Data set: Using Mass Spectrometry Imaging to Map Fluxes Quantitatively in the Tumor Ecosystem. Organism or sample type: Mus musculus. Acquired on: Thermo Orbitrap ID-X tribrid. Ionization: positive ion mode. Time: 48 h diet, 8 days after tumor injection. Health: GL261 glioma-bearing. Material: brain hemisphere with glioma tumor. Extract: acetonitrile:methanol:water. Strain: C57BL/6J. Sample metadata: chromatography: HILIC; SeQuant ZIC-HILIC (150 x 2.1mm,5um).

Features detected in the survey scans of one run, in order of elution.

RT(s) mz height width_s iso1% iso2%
425 218.113 1.2e4 8 - -
425 96.044 1.1e4 13 - -
425 102.055 9.2e3 6 - -
425 226.180 7.8e3 142 - -
425 131.053 7.4e3 28 - -
425 103.075 7.0e3 35 - -
425 314.108 6.2e3 13 - -
425 148.072 5.9e3 11 - -
425 258.106 5.2e3 13 - -
425 173.081 3.5e3 9 - -
426 142.024 5.3e4 8 - -
426 116.143 4.5e4 43 7 -
426 615.155 4.1e4 9 26 -
426 186.076 4.0e4 9 - -
426 706.066 3.4e4 9 - -
426 156.075 2.5e4 15 - -
426 749.108 2.2e4 8 - -
426 223.119 2.0e4 11 - -
426 103.131 1.5e4 11 - -
426 168.065 1.4e4 11 - -
426 203.085 1.2e4 17 - -
426 144.066 1.2e4 11 - -
426 114.091 1.2e4 35 - -
426 233.067 9.4e3 9 - -
426 217.082 6.2e3 9 - -
426 130.086 5.9e3 44 - -
426 214.253 5.7e3 110 - -
426 350.051 5.0e3 8 - -
426 152.056 4.9e3 32 - -
426 276.196 4.4e3 24 - -
426 242.284 4.4e3 22 - -
426 107.060 4.2e3 71 - -
426 127.087 3.5e3 19 - -
426 100.112 3.1e3 13 - -
426 75.010 2.7e3 8 - -
428 490.074 3.8e4 9 - -
428 104.037 2.5e4 102 - -
428 175.083 1.2e4 13 - -
428 422.979 9.9e3 19 - -
428 654.771 8.4e3 11 - -
428 599.836 8.1e3 15 - -
428 261.985 7.8e3 15 - -
428 241.126 6.4e3 11 - -
428 556.794 4.4e3 11 - -
430 459.903 6.6e4 11 - -
430 336.894 5.1e4 17 - -
430 416.861 4.9e4 13 - -
430 379.936 3.7e4 19 - -
430 502.945 3.5e4 9 - -
430 164.008 3.2e4 7 - -
430 424.065 1.5e4 9 - -
430 337.980 1.1e4 9 - -
430 305.027 1.1e4 13 - -
430 557.880 9.0e3 9 - -
430 433.887 8.1e3 9 - -
430 317.990 5.6e3 13 - -
430 478.999 5.5e3 9 - -
430 108.068 3.8e3 22 - -
432 569.056 5.7e4 9 13 -
432 146.980 5.4e4 32 - -
432 136.062 4.2e4 21 - -
432 121.966 2.5e4 17 - -
432 105.045 2.5e4 116 - -
432 130.159 2.0e4 15 - -
432 215.103 1.3e4 9 - -
432 240.003 1.1e4 9 - -
432 196.961 1.1e4 7 - -
432 123.964 9.0e3 13 - -
432 514.837 7.6e3 9 - -
432 710.075 7.4e3 7 - -
432 188.070 7.2e3 39 - -
432 655.857 7.2e3 9 - -
432 600.922 6.8e3 13 - -
432 100.076 6.5e3 20 - -
432 545.987 6.1e3 9 - -
432 526.014 5.7e3 7 - -
432 381.022 5.5e3 7 - -
432 118.123 5.4e3 11 - -
432 116.011 4.8e3 9 - -
432 359.962 4.0e3 9 - -
432 531.864 4.0e3 7 - -
432 337.893 3.4e3 11 - -
432 193.143 3.2e3 11 - -
432 698.898 3.1e3 7 - -
434 304.295 5.5e4 11 20 -
434 112.050 4.1e4 13 - -
434 247.129 2.9e4 11 - -
434 332.325 2.9e4 11 20 -
434 306.307 1.0e4 17 - -
434 372.046 9.8e3 13 - -
434 232.125 8.3e3 9 - -
434 384.150 8.1e3 13 - -
434 334.338 7.8e3 45 - -
434 282.119 7.1e3 11 - -
434 230.102 5.5e3 7 - -
434 103.956 5.2e3 9 - -
434 620.100 4.8e3 7 - -
434 745.912 3.9e3 9 - -
436 335.074 3.9e4 9 - -
436 81.044 2.5e4 26 - -
436 146.116 2.2e4 7 - -
436 450.019 1.3e4 15 - -
436 639.125 8.0e3 13 - -
436 567.970 3.6e3 9 - -
436 524.926 3.4e3 9 - -
438 112.051 6.2e4 15 - -
438 97.028 2.1e4 7 - -
438 198.096 1.5e4 9 - -
438 465.078 1.4e4 9 - -
438 120.966 6.6e3 20 - -
438 476.827 5.0e3 17 - -
438 110.060 4.5e3 26 - -
438 159.112 2.5e3 11 - -
439 164.008 2.4e4 13 - -
439 401.918 1.4e4 11 - -
439 86.096 1.0e4 11 - -
439 358.876 1.0e4 22 - -
439 279.048 9.1e3 7 - -
439 112.049 8.2e3 17 - -
439 188.070 6.4e3 7 - -
439 248.088 5.2e3 7 - -
439 519.869 4.9e3 17 - -
439 213.016 4.7e3 9 - -
439 246.156 4.4e3 24 - -
439 85.040 3.3e3 24 - -
441 98.984 4.2e4 11 - -
441 80.049 2.9e4 69 - -
441 299.970 2.5e4 22 - -
441 309.094 2.5e4 34 - -
441 190.107 2.1e4 15 - -
441 170.092 1.9e4 9 - -
441 120.066 1.9e4 15 - -
441 93.045 1.3e4 9 - -
441 106.050 1.3e4 9 - -
441 102.055 1.2e4 11 - -
441 103.131 1.1e4 11 - -
441 205.082 1.1e4 7 - -
441 132.102 1.1e4 11 - -
441 124.087 1.1e4 9 - -
441 220.004 1.1e4 15 - -
441 253.008 1.0e4 9 - -
441 95.060 9.3e3 17 - -
441 186.078 8.9e3 13 - -
441 316.904 8.0e3 26 - -
441 316.895 7.6e3 13 - -
441 439.903 7.6e3 13 - -
441 396.861 7.0e3 15 - -
441 89.115 7.0e3 34 - -
441 74.096 6.6e3 13 - -
441 293.084 6.2e3 7 - -
441 195.088 5.1e3 24 - -
441 240.142 5.1e3 99 - -
441 338.876 4.8e3 13 - -
441 185.070 4.5e3 13 - -
441 359.936 4.5e3 13 - -
441 461.885 3.7e3 11 - -
441 247.042 3.4e3 7 - -
441 271.105 3.1e3 13 - -
441 131.045 3.0e3 15 - -
441 193.133 2.6e3 17 - -
443 171.113 6.1e4 137 - -
443 216.087 3.3e4 9 - -
443 138.091 2.1e4 15 - -
443 308.085 2.1e4 17 23 51
443 158.154 1.7e4 15 - -
443 256.928 1.5e4 24 - -
443 261.037 1.4e4 9 - -
443 114.091 1.1e4 71 - -
443 278.910 9.6e3 11 - -
443 402.056 8.2e3 7 - -
443 179.049 6.7e3 15 - -
443 88.076 6.7e3 13 - -
443 152.071 5.4e3 51 - -
443 145.049 5.3e3 7 - -
443 360.996 4.4e3 7 - -
443 180.087 4.0e3 9 - -
443 120.081 3.3e3 39 - -
443 182.190 3.0e3 26 - -
445 383.116 5.8e4 11 17 -
445 262.051 4.9e4 30 6 -
445 283.019 3.0e4 9 - -
445 130.159 1.7e4 17 - -
445 243.026 1.4e4 9 - -
445 176.961 1.2e4 9 - -
445 124.087 1.0e4 25 - -
445 157.080 9.8e3 9 - -
445 321.952 9.1e3 15 - -
445 281.030 8.9e3 7 - -
445 219.027 8.6e3 9 - -
445 380.858 5.5e3 15 - -
445 365.011 4.7e3 9 - -
445 276.921 4.5e3 13 - -
445 189.123 3.9e3 44 - -
445 193.998 2.9e3 20 - -
445 284.079 2.8e3 9 - -
447 562.155 1.7e4 11 - -
447 148.059 1.6e4 13 - -
447 87.043 1.4e4 17 - -
447 389.132 1.3e4 11 - -
447 588.087 8.7e3 7 - -
